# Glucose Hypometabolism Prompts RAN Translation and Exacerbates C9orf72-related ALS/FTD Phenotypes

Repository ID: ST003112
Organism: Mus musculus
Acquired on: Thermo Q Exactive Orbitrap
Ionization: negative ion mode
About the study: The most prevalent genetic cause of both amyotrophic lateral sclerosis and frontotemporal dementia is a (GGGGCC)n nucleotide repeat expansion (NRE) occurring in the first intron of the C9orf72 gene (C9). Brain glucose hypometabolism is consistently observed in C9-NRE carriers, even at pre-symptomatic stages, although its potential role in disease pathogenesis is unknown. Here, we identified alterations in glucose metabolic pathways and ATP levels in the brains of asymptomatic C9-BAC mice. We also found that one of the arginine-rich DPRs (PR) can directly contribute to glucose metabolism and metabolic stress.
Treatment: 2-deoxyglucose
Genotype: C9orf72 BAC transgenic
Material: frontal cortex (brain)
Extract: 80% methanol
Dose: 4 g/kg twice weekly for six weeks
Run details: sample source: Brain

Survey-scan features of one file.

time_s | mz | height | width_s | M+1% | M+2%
356 | 280.036 | 2.8e4 | 9 | - | -
356 | 176.826 | 2.7e4 | 10 | - | -
357 | 295.609 | 1.3e5 | 13 | 31 | -
357 | 398.143 | 1.2e5 | 14 | 21 | -
357 | 152.035 | 7.8e4 | 37 | - | -
357 | 341.039 | 6.3e4 | 14 | - | -
357 | 174.829 | 6.2e4 | 13 | - | -
357 | 147.947 | 4.6e4 | 50 | - | -
357 | 385.087 | 4.4e4 | 14 | - | -
357 | 671.100 | 4.3e4 | 10 | - | -
357 | 150.020 | 3.8e4 | 102 | - | -
357 | 482.040 | 3.6e4 | 13 | - | -
357 | 435.089 | 3.5e4 | 11 | - | -
357 | 252.070 | 3.2e4 | 14 | - | -
357 | 483.055 | 3.1e4 | 16 | - | -
357 | 151.007 | 3.0e4 | 20 | - | -
357 | 531.097 | 2.9e4 | 8 | - | -
358 | 591.117 | 5.8e4 | 10 | - | -
358 | 289.068 | 3.0e4 | 11 | - | -
359 | 145.087 | 3.4e4 | 20 | - | -
359 | 182.046 | 3.2e4 | 137 | - | -
359 | 343.095 | 3.2e4 | 8 | - | -
361 | 519.103 | 2.0e5 | 10 | 21 | -
361 | 518.107 | 5.1e4 | 10 | - | -
362 | 195.087 | 1.2e5 | 13 | - | -
362 | 135.066 | 6.3e4 | 15 | - | -
362 | 397.056 | 3.2e4 | 10 | - | -
362 | 349.051 | 2.9e4 | 11 | - | -
362 | 80.965 | 2.7e4 | 11 | - | -
363 | 245.078 | 6.5e4 | 14 | - | -
363 | 125.900 | 4.6e4 | 8 | - | -
363 | 305.099 | 4.4e4 | 13 | - | -
363 | 341.085 | 2.8e4 | 16 | - | -
363 | 161.063 | 2.8e4 | 15 | - | -
365 | 327.069 | 2.2e5 | 14 | 11 | 9
365 | 191.073 | 1.1e5 | 9 | - | -
365 | 543.089 | 3.9e4 | 10 | - | -
365 | 483.086 | 3.1e4 | 9 | - | -
365 | 190.077 | 2.6e4 | 9 | - | -
366 | 402.047 | 9.9e4 | 10 | - | -
366 | 401.083 | 3.7e4 | 11 | - | -
366 | 119.031 | 3.6e4 | 43 | - | -
366 | 231.084 | 3.6e4 | 14 | - | -
366 | 119.031 | 3.1e4 | 18 | - | -
367 | 138.056 | 9.6e4 | 15 | - | -
367 | 169.051 | 2.6e4 | 101 | - | -
368 | 379.101 | 2.9e5 | 13 | 15 | -
368 | 403.086 | 1.0e5 | 11 | 15 | -
368 | 126.953 | 5.8e4 | 13 | - | -
370 | 135.025 | 1.1e5 | 9 | - | -
370 | 152.986 | 8.9e4 | 15 | - | -
370 | 135.072 | 7.3e4 | 5 | - | -
370 | 220.009 | 7.2e4 | 11 | - | -
370 | 135.023 | 4.3e4 | 11 | - | -
371 | 227.997 | 4.2e4 | 9 | - | -
372 | 369.038 | 4.8e4 | 11 | - | -
372 | 218.038 | 4.0e4 | 20 | - | -
372 | 121.004 | 2.8e4 | 72 | - | -
372 | 609.062 | 2.6e4 | 10 | - | -
373 | 136.028 | 3.0e5 | 14 | 7 | -
373 | 271.070 | 1.1e5 | 11 | - | -
373 | 309.026 | 1.0e5 | 11 | - | -
373 | 457.058 | 7.5e4 | 15 | - | -
373 | 294.993 | 6.8e4 | 10 | - | -
373 | 451.041 | 5.9e4 | 13 | - | -
373 | 397.036 | 5.7e4 | 14 | - | -
373 | 451.072 | 3.4e4 | 9 | - | -
373 | 251.004 | 3.2e4 | 9 | - | -
373 | 171.041 | 2.9e4 | 36 | - | -
375 | 375.055 | 3.3e5 | 13 | 13 | -
375 | 191.083 | 2.1e5 | 13 | 12 | -
375 | 217.119 | 1.8e5 | 14 | 12 | -
375 | 192.990 | 7.8e4 | 17 | - | -
375 | 533.075 | 5.5e4 | 11 | - | -
375 | 391.030 | 4.5e4 | 11 | - | -
375 | 346.119 | 4.1e4 | 15 | - | -
375 | 195.014 | 3.3e4 | 8 | - | -
375 | 202.053 | 3.3e4 | 9 | - | -
375 | 533.044 | 3.2e4 | 13 | - | -
375 | 92.025 | 3.1e4 | 15 | - | -
375 | 294.049 | 2.8e4 | 11 | - | -
376 | 173.005 | 8.3e4 | 13 | - | -
376 | 309.048 | 3.4e4 | 13 | - | -
376 | 194.987 | 2.6e4 | 15 | - | -
377 | 171.008 | 2.2e5 | 14 | - | -
377 | 192.034 | 2.1e5 | 10 | 8 | -
377 | 212.002 | 8.4e4 | 13 | - | -
377 | 157.013 | 7.8e4 | 14 | - | -
377 | 204.088 | 4.3e4 | 9 | - | -
377 | 296.617 | 3.1e4 | 11 | - | -
378 | 299.037 | 2.8e5 | 20 | 10 | -
378 | 411.161 | 1.4e5 | 10 | - | -
378 | 148.906 | 1.1e5 | 9 | - | -
378 | 183.006 | 1.0e5 | 10 | - | -
378 | 375.024 | 8.3e4 | 17 | - | -
378 | 313.096 | 4.2e4 | 9 | - | -
378 | 359.046 | 3.8e4 | 14 | - | -
378 | 233.008 | 3.1e4 | 18 | - | -
380 | 311.099 | 1.1e5 | 12 | - | -
380 | 321.019 | 1.0e5 | 20 | - | -
380 | 335.143 | 8.4e4 | 12 | - | -
380 | 198.954 | 5.6e4 | 12 | - | -
380 | 294.601 | 4.1e4 | 12 | - | -
380 | 315.011 | 3.5e4 | 18 | - | -
380 | 185.004 | 3.3e4 | 12 | - | -
380 | 276.931 | 3.1e4 | 30 | - | -
380 | 258.921 | 3.0e4 | 36 | - | -
380 | 278.115 | 2.8e4 | 19 | - | -
380 | 239.016 | 2.8e4 | 18 | - | -
380 | 302.928 | 2.6e4 | 10 | - | -
381 | 98.967 | 2.3e5 | 14 | - | -
381 | 232.979 | 1.6e5 | 12 | - | -
381 | 208.935 | 1.5e5 | 9 | - | -
381 | 173.957 | 5.7e4 | 13 | - | -
381 | 210.932 | 5.3e4 | 12 | - | -
381 | 242.961 | 4.6e4 | 12 | - | -
381 | 302.066 | 3.8e4 | 14 | - | -
381 | 134.895 | 3.0e4 | 18 | - | -
382 | 105.019 | 1.1e5 | 58 | - | -
382 | 174.955 | 3.9e4 | 13 | - | -
382 | 130.957 | 3.4e4 | 13 | - | -
382 | 275.122 | 2.8e4 | 12 | - | -
384 | 146.908 | 3.0e5 | 27 | - | -
384 | 283.034 | 1.8e5 | 17 | 10 | 29
384 | 148.906 | 1.4e5 | 17 | - | -
384 | 136.991 | 1.2e5 | 17 | - | -
384 | 163.007 | 2.7e4 | 12 | - | -
384 | 188.093 | 2.7e4 | 28 | - | -
385 | 170.833 | 3.5e5 | 9 | 6 | 54
385 | 168.836 | 2.2e5 | 9 | - | -
385 | 175.025 | 1.6e5 | 17 | - | -
385 | 207.063 | 8.5e4 | 12 | - | -
385 | 178.880 | 7.9e4 | 13 | - | -
385 | 247.057 | 7.6e4 | 20 | - | -
385 | 174.829 | 7.3e4 | 9 | - | -
385 | 129.030 | 4.1e4 | 22 | - | -
385 | 289.067 | 3.8e4 | 11 | - | -
385 | 180.879 | 3.5e4 | 13 | - | -
386 | 204.971 | 2.8e4 | 19 | - | -
386 | 190.072 | 2.6e4 | 16 | - | -
388 | 115.015 | 5.4e4 | 20 | - | -
388 | 246.981 | 4.7e4 | 22 | - | -
388 | 381.009 | 4.4e4 | 23 | - | -
388 | 220.065 | 3.5e4 | 10 | - | -
388 | 263.012 | 2.5e4 | 29 | - | -
389 | 223.020 | 1.0e5 | 37 | - | -
389 | 193.072 | 4.0e4 | 16 | - | -
390 | 164.063 | 2.5e4 | 13 | - | -
390 | 229.048 | 2.5e4 | 17 | - | -
392 | 253.093 | 2.7e5 | 16 | 12 | -
392 | 310.053 | 8.3e4 | 15 | - | -
392 | 181.009 | 6.7e4 | 24 | - | -
392 | 132.982 | 5.4e4 | 46 | - | -
392 | 256.996 | 2.7e4 | 33 | - | -
393 | 187.109 | 7.9e4 | 17 | - | -
393 | 232.105 | 4.9e4 | 13 | - | -
393 | 96.988 | 2.6e4 | 116 | - | -
394 | 246.075 | 1.8e5 | 13 | 11 | -
394 | 162.023 | 1.1e5 | 13 | - | -
394 | 135.066 | 5.5e4 | 13 | - | -
394 | 128.942 | 4.2e4 | 14 | - | -
394 | 328.078 | 3.1e4 | 10 | - | -
394 | 351.133 | 3.1e4 | 9 | - | -
395 | 174.992 | 1.5e5 | 107 | - | -
395 | 159.030 | 5.5e4 | 20 | - | -
395 | 340.924 | 2.6e4 | 28 | - | -
397 | 147.045 | 9.6e4 | 13 | - | -
397 | 260.060 | 3.5e4 | 12 | - | -
397 | 338.037 | 3.4e4 | 11 | - | -
397 | 297.614 | 3.2e4 | 15 | - | -
397 | 202.990 | 3.2e4 | 8 | - | -
397 | 116.043 | 3.0e4 | 29 | - | -
397 | 299.935 | 2.7e4 | 15 | - | -
398 | 197.045 | 1.7e5 | 10 | - | -
398 | 326.147 | 1.2e5 | 9 | - | -
398 | 158.046 | 1.1e5 | 15 | - | -
398 | 356.099 | 2.6e4 | 15 | - | -
399 | 119.046 | 1.2e5 | 14 | - | -
399 | 199.042 | 4.6e4 | 10 | - | -
399 | 125.900 | 2.8e4 | 6 | - | -
399 | 141.023 | 2.6e4 | 19 | - | -
400 | 191.079 | 3.1e5 | 15 | 5 | -
400 | 594.241 | 1.4e5 | 14 | 23 | -
400 | 221.089 | 1.3e5 | 13 | - | -
400 | 224.064 | 7.1e4 | 13 | - | -
400 | 91.020 | 3.4e4 | 14 | - | -
402 | 369.083 | 4.1e4 | 10 | - | -
402 | 237.008 | 3.1e4 | 44 | - | -
403 | 122.025 | 1.7e5 | 7 | - | -
403 | 158.910 | 5.2e4 | 49 | - | -
403 | 125.900 | 3.9e4 | 9 | - | -
403 | 228.009 | 3.8e4 | 29 | - | -
403 | 252.088 | 2.7e4 | 10 | - | -
403 | 201.088 | 2.5e4 | 15 | - | -
404 | 130.051 | 1.3e5 | 5 | - | -
404 | 202.108 | 1.1e5 | 12 | - | -
404 | 130.082 | 5.6e4 | 6 | - | -
404 | 119.030 | 3.4e4 | 33 | - | -
404 | 344.133 | 3.3e4 | 14 | - | -
404 | 296.074 | 3.1e4 | 10 | - | -
